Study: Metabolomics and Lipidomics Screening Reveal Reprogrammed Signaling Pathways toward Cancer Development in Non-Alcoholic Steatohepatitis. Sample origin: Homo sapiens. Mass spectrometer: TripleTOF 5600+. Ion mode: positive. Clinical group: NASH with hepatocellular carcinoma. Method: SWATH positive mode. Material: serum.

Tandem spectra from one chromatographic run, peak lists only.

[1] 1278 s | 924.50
625.5289 26
627.5330 81
628.5412 26
739.5264 36
900.4550 25
901.5258 100
902.5249 46
903.5459 50
905.5313 22
906.5803 32
906.6755 27
907.5361 30
909.5485 80
910.5170 23
910.5662 41
910.6281 27
911.0330 28
911.5488 33
912.6072 40
912.9692 29
913.5399 24
914.5617 26
915.4448 47
915.9671 20
916.1753 30
918.5456 35
919.4803 42
920.5127 22
921.5045 29
922.0445 25
922.5038 24

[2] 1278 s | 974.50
493.3488 38
503.3172 68
505.3287 60
508.2980 31
509.3850 70
525.3660 47
527.3114 38
531.3594 66
535.2834 31
541.2679 42
547.3348 53
551.3127 43
739.5214 48
740.5218 36
741.5229 38
951.6677 33
953.5549 39
954.5992 46
955.4424 48
956.6406 33
960.2126 41
961.8762 63
963.4821 88
964.4847 61
965.6765 45
966.2347 50
966.5865 35
967.6780 57
969.6042 53
970.5314 100
971.6704 37
972.6566 43

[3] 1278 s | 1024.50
510.3666 48
511.3722 47
529.3095 46
531.3383 44
541.2839 100
543.2535 40
547.3367 93
557.3655 48
559.3965 42
563.3156 86
567.2870 80
569.3102 55
571.3450 41
575.3846 44
739.5105 76
740.5195 41
1004.5849 75
1004.8659 48
1005.6536 57
1007.6672 50
1008.5110 59
1009.8231 42
1010.6376 57
1011.5621 40
1011.6435 67
1012.7319 51
1013.5617 42
1013.7058 46
1015.6332 48
1016.6422 61
1016.8630 63
1017.6386 80
1017.7917 59
1018.6902 46
1019.6647 51
1022.6574 40

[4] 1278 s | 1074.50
531.3339 40
547.3387 81
549.3389 39
563.2231 39
563.3581 43
567.2808 61
575.3780 44
585.3121 72
587.3480 48
591.2494 56
613.3492 94
739.5323 49
740.5286 47
1050.5852 69
1052.6747 40
1053.6694 99
1053.8248 43
1054.6602 59
1055.6830 99
1056.6035 46
1056.7186 48
1058.5719 48
1059.7313 53
1060.7404 51
1061.5771 48
1061.6647 80
1062.7198 70
1063.5938 75
1065.5321 62
1065.6351 86
1067.5925 62
1068.6774 49
1069.6409 100
1070.7112 70
1071.7415 76

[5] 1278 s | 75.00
51.0253 3
53.0030 19
53.0398 9
55.0558 3
56.0536 2
58.0289 4
58.0638 2
58.8690 5
59.0494 100
60.0486 24
60.0821 4
61.0284 9
65.0398 4
67.0594 1
69.0457 11
70.0667 10
71.0621 2
72.0428 1
72.0800 6

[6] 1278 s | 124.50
55.0547 12
57.0684 10
58.0656 73
59.0493 88
59.0727 22
61.0277 10
65.0401 44
67.0527 9
72.0816 9
73.0654 29
77.0392 27
79.0534 22
80.0509 10
81.0502 6
81.0710 6
91.0555 21
93.0343 7
93.0572 11
94.0349 6
100.0747 10
106.0642 7
107.0744 10
108.0806 17
109.0130 7
109.0728 15
110.0655 7
113.1109 6
114.0905 15
115.0558 7
117.0648 6
118.0870 100
119.0872 12
120.0796 20
121.0306 26
121.0896 11
122.0969 23

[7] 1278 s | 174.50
55.0538 7
57.0698 6
59.0478 8
67.0553 10
73.0643 11
89.0626 5
102.0906 16
105.0670 10
107.0740 7
115.0523 8
116.0573 7
117.0590 9
120.0801 12
121.0327 7
121.0770 6
128.0571 8
129.0690 8
130.0623 8
133.0669 14
135.0408 10
135.1078 15
143.0741 6
146.0879 7
148.1092 7
149.0232 32
149.1248 15
152.1431 12
156.0809 6
158.0976 16
158.1543 100
159.1559 9
163.0415 9
163.1210 10
168.0805 6
170.0930 9
172.1069 7

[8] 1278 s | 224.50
59.0484 12
67.0534 12
79.0501 12
81.0692 12
91.0525 12
93.0689 14
95.0844 13
105.0691 15
107.0839 17
109.0996 12
119.0833 22
121.0279 17
121.0992 12
129.0671 12
131.0836 12
133.1003 15
135.1126 15
137.0938 13
140.9988 13
145.0986 16
149.0215 100
149.0953 12
159.0632 19
163.1456 14
177.1257 16
204.1378 12
205.1579 85
206.1638 21
207.0310 25
207.1647 18
209.0185 13
217.1054 16
219.1739 23
220.1806 37
221.1574 18
222.1185 13

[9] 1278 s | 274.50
57.0694 4
67.0536 1
71.0841 1
81.0684 2
95.0840 2
119.0870 1
121.0288 5
121.0982 2
131.0845 2
133.0986 2
135.1150 1
147.1136 1
149.0225 100
150.0252 15
151.0239 1
151.1106 1
161.0982 1
163.1483 1
181.1549 1
201.0438 2
205.0834 5
206.0905 1
227.1951 1
243.1420 1
251.1969 1
253.1562 1
256.2630 12
256.2953 6
257.1877 1
257.2646 4
263.2327 3
270.2749 5
270.3073 1
271.2810 1
272.2571 1

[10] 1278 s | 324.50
57.0702 36
81.0708 38
93.0714 36
95.0872 41
98.9848 38
109.1034 31
111.1167 36
112.8959 51
119.0866 38
131.0866 35
133.0939 65
135.1179 32
139.1108 33
147.0806 68
151.0959 100
197.9272 37
199.1663 55
217.1951 34
235.2038 34
241.1812 51
256.2614 70
267.2119 42
281.2477 32
289.2716 40
291.2295 33
301.1402 74
301.2278 35
304.2995 89
305.3029 31
307.2386 36
313.2384 43
315.2485 53
316.2444 35
317.1147 49
319.2807 44
321.3183 38

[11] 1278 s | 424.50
89.0604 15
129.0188 15
133.0883 45
177.1148 14
185.0818 27
239.1505 100
279.2306 25
319.2685 18
359.3041 20
361.3156 17
371.3074 14
373.3122 22
377.3071 14
377.3414 25
383.3008 18
385.3121 38
386.3139 15
387.3239 42
389.3315 36
391.3229 26
401.3319 33
402.3273 13
403.3420 70
405.3367 69
406.3446 21
407.3325 30
409.3177 16
411.3237 15
412.3365 14
413.3350 21
415.3191 84
417.3569 68
419.3291 54
421.3506 94
422.3439 30

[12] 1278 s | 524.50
279.2325 13
281.0510 18
327.2029 26
339.2507 17
457.3654 18
473.3665 20
475.3826 35
476.3857 13
483.3764 14
485.3994 13
491.3723 17
493.3846 25
501.3944 41
502.3921 20
503.3245 64
503.4059 31
504.3238 24
504.4091 17
505.3302 47
505.4167 13
506.3312 20
507.3502 38
508.3556 20
509.3781 100
510.3856 39
511.3876 19
513.3588 35
514.3604 15
515.3719 46
516.3705 16
517.3857 30
519.4024 35
520.4081 15
521.3257 17
521.4100 21

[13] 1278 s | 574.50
279.2330 11
371.2313 16
501.3900 15
517.3901 24
519.4092 17
535.4025 11
537.4152 20
545.4143 13
550.6291 100
551.3701 35
551.6330 56
552.4002 24
552.6306 12
553.3362 22
553.4050 20
555.3517 37
557.3733 66
558.3763 28
559.3919 97
560.3943 46
561.3983 41
562.4235 18
563.3290 48
563.4257 22
564.3327 24
564.4266 11
565.3490 29
567.3014 19
569.3051 26
569.4223 11
570.4582 41
571.3359 27
571.4547 22
572.3611 12

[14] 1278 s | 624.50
355.0710 65
356.0746 24
511.2952 23
571.4398 22
573.4548 30
589.4493 30
591.4605 34
601.3928 61
602.4017 29
603.4143 55
604.4312 26
605.4243 83
606.4566 22
607.3539 33
607.4498 68
608.3682 22
608.4545 23
609.4526 49
610.1863 94
610.4767 23
611.1851 61
611.3431 55
612.1855 50
613.1884 22
613.3319 35
614.4802 66
615.3569 22
615.4838 45
616.1709 33
616.4399 26
617.1815 27
617.3868 49
618.4332 33
619.4177 100
621.4113 52
622.4271 22

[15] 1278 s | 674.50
184.0733 100
429.0888 6
459.2825 6
607.3870 6
616.1776 7
647.3555 23
648.3594 10
650.4416 19
651.2898 7
651.4401 28
652.4574 11
653.3140 6
653.4482 11
654.4152 6
655.3947 8
656.3956 7
657.4017 18
658.5076 41
659.3696 6
659.4205 11
659.4969 13
660.3910 12
661.4039 36
662.4258 15
663.4293 48
664.4235 29
665.4189 30
666.4067 7
667.4368 9
669.3973 14
671.4177 11
672.4436 10

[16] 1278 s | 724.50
184.0722 86
185.0754 10
540.4688 3
664.4608 6
665.4609 3
666.4819 2
680.4395 10
681.4487 5
682.4479 5
683.5473 2
701.4294 2
701.5579 100
702.4326 2
702.5622 57
703.4229 3
703.5706 44
704.5734 17
705.4323 5
705.5790 6
706.4407 2
706.5485 4
707.4366 3
708.4901 3
709.4816 2
711.3799 2
713.5044 3
714.4807 2
715.4841 2
715.5715 3
716.5516 2
717.4488 3
717.5934 3
718.5799 2
719.5490 5
721.4611 2
722.5048 2

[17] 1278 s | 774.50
184.0735 70
309.2796 12
708.4771 11
709.4506 12
721.2440 9
751.5846 23
754.5349 23
755.5378 12
755.5968 10
756.4243 10
756.5475 45
757.5574 25
758.0903 11
758.2251 16
758.5673 30
759.2335 16
759.5680 19
760.2187 10
760.5674 35
761.0065 11
761.5192 13
762.5529 15
765.5137 9
767.5346 63
768.5029 17
768.5511 15
769.5363 29
770.5276 14
772.5767 100

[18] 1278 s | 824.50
184.0735 100
550.5028 37
566.5237 36
739.5127 48
800.5616 68
801.5820 55
802.5334 39
802.5784 41
803.5696 65
804.5848 65
804.7498 33
805.0481 47
805.5353 44
805.5961 49
806.5682 75
807.4224 32
807.5855 36
808.5813 52
809.4885 43
809.5671 35
810.5352 73
811.5278 92
812.5338 39
813.5280 64
814.5451 93
815.6066 35
815.6935 45
816.5895 36
816.7081 36
817.5624 45
817.6249 43
818.5013 83
819.5302 72
820.5477 40
821.5201 45

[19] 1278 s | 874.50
575.5064 62
576.4946 31
577.5170 37
592.5311 23
599.5034 100
600.5117 64
603.5338 99
604.5398 65
623.5032 29
627.5364 46
658.3876 23
739.5085 57
741.5161 33
851.5101 23
853.5322 27
854.5778 45
855.5217 36
855.5743 23
856.5524 42
857.5726 54
858.6106 27
859.0173 24
859.5437 66
860.5520 27
863.5557 44
865.4738 25
865.6264 24
867.5452 51
868.5325 26
869.5453 31
870.5295 38
872.5374 37

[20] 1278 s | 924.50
341.3053 24
463.3272 18
475.3269 28
625.5089 19
627.5319 100
628.5280 41
739.4985 20
741.5158 19
887.5627 28
888.5714 24
901.5129 49
901.5897 30
902.5068 30
902.5665 19
903.5154 42
904.5655 26
905.5148 56
907.2167 19
907.5263 26
909.5473 70
910.5421 46
911.5683 33
912.5546 26
915.4234 26
919.5341 22
921.4933 46
922.0127 31

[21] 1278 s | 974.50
475.3370 48
488.3397 40
499.2824 41
503.3083 78
504.3253 51
506.3336 58
507.3453 74
509.3203 64
509.3754 99
513.3218 64
515.2969 45
525.3524 54
529.3154 52
531.3353 100
533.2665 49
547.3415 53
548.3240 42
573.3193 54
739.5263 43
741.5464 48
951.6013 66
952.5460 72
953.6044 61
955.5671 83
957.5332 57
958.6543 66
959.6156 42
961.6686 48
962.4535 81
963.4893 55
965.5350 73
965.6551 64
966.4970 49
966.7005 48
967.6627 68
970.6699 40

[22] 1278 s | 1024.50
517.2552 23
525.3473 42
531.3594 41
539.3857 31
541.2644 27
545.3127 26
547.3466 100
551.2986 38
559.3806 24
560.4118 24
563.3144 39
567.2795 23
569.3030 26
573.3416 29
739.5133 22
1000.6952 24
1000.9280 29
1001.7032 56
1002.6761 35
1004.5767 22
1005.5615 34
1007.6526 29
1008.7463 24
1009.5841 24
1011.6068 23
1012.6122 27
1013.6390 40
1013.7433 38
1014.7072 34
1015.5278 33
1016.7358 27
1017.5513 25
1017.6447 45
1019.6436 23
1022.4847 31
1022.7672 34

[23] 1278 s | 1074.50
563.3278 65
565.2863 72
567.2864 69
569.2937 77
573.3459 50
597.3486 100
609.2841 43
613.3340 42
617.3465 44
739.5240 66
741.5196 48
1050.5419 52
1053.6475 97
1054.6052 83
1055.5813 47
1055.6627 52
1056.6010 52
1057.5444 63
1059.6860 42
1060.5348 73
1061.6100 50
1062.5747 50
1062.7166 42
1063.7516 55
1065.7483 58
1066.6620 55
1067.5784 74
1067.6672 71
1067.7526 58
1069.6824 53
1071.6381 42
1071.7139 79

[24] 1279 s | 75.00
51.0205 3
53.0000 17
53.0385 5
55.0523 4
58.0390 5
58.0663 2
58.8699 3
59.0482 100
60.0483 10
60.0797 4
61.0302 9
61.0549 2
65.0386 3
68.0488 2
68.8380 3
69.0432 17
70.0624 7
72.0443 4
72.0786 3
73.0638 6

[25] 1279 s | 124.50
51.0241 8
54.0413 9
55.0541 15
58.0310 9
58.0661 36
59.0493 96
59.0722 16
65.0385 56
66.0407 7
67.0528 12
72.0801 24
73.0641 33
77.0393 30
78.0353 8
79.0552 13
81.0687 9
91.0545 28
93.0335 9
93.0553 10
94.0682 11
100.0756 6
103.0549 11
106.0680 10
107.0717 12
108.0818 19
109.0114 18
114.0914 23
115.0544 9
117.0572 15
118.0844 100
119.0855 14
120.0821 25
121.0269 28
121.0959 17
122.0971 10

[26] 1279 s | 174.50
55.0537 6
57.0681 7
65.0367 7
73.0641 9
77.0382 6
81.0676 6
91.0531 9
102.0896 13
105.0674 9
112.8929 7
115.0526 6
121.0274 7
130.0594 6
133.0992 5
135.0429 13
135.1022 13
141.0664 5
147.1030 7
149.0221 42
150.0259 10
152.1415 10
156.0880 7
157.0924 9
158.0945 14
158.1533 100
159.0708 6
159.1569 13
161.0959 6
162.1089 20
163.0383 8
163.1216 11
170.0893 7
171.0981 10
171.1514 6
172.1087 10
172.1706 6

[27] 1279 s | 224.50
57.0708 13
73.0634 14
81.0693 23
91.0547 26
93.0682 16
95.0828 15
105.0700 11
107.0844 13
117.0685 12
119.0827 14
129.0699 14
131.0862 20
133.1004 16
135.0808 14
141.0025 15
145.0990 14
147.0815 13
148.0841 13
149.0234 100
159.0668 20
161.1326 12
173.0816 11
177.0538 13
177.1250 12
185.1238 12
191.0049 12
195.1226 22
203.1440 11
204.1370 14
205.1573 84
206.1647 26
207.0318 18
207.1729 14
217.1065 19
219.1762 25
220.1834 35

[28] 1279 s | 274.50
57.0692 4
67.0535 1
69.0685 1
71.0841 1
81.0690 2
95.0855 2
109.1008 1
121.0284 3
121.1005 1
123.1145 1
133.1001 2
135.1160 2
137.1303 1
149.0226 100
150.0259 10
151.0279 1
151.1481 1
177.1242 2
193.1544 1
197.1357 1
201.0459 2
203.1026 1
205.0854 6
235.1678 1
239.1492 1
245.2265 1
249.1911 1
251.1992 1
256.2615 16
256.2973 5
257.2648 3
263.2358 3
267.2065 1
268.2584 1
270.2759 3
271.1906 1

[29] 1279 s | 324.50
69.0712 25
89.0599 31
91.0538 25
95.0867 26
112.8964 42
114.8960 26
119.0865 24
133.0951 54
137.1337 25
147.0816 57
151.0980 97
157.1055 26
185.1164 35
193.1606 24
199.1728 36
253.2136 33
256.2668 37
259.2213 25
261.2379 31
277.2294 26
283.2694 30
284.2660 24
291.2306 33
300.3539 33
301.2253 51
303.2921 24
304.2265 27
304.3013 100
307.2554 35
309.2346 31
311.2535 39
311.2917 26
316.2953 26
317.1178 57
319.2863 50
321.1421 24

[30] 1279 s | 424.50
89.0603 17
129.0187 16
133.0883 51
185.0824 22
207.1769 15
239.1510 100
263.2350 13
279.2269 13
305.2470 13
359.2946 25
361.3109 18
369.3131 13
371.2990 17
373.3112 22
375.3277 17
377.3402 22
383.3067 13
385.3110 35
387.3273 42
389.3331 21
391.3176 16
401.3254 42
403.3364 82
404.3369 22
405.1616 14
405.3318 64
406.3401 19
407.3309 20
409.3141 16
413.3388 16
415.2814 28
415.3467 33
417.3551 52
419.3232 42
421.3452 87
422.3474 34
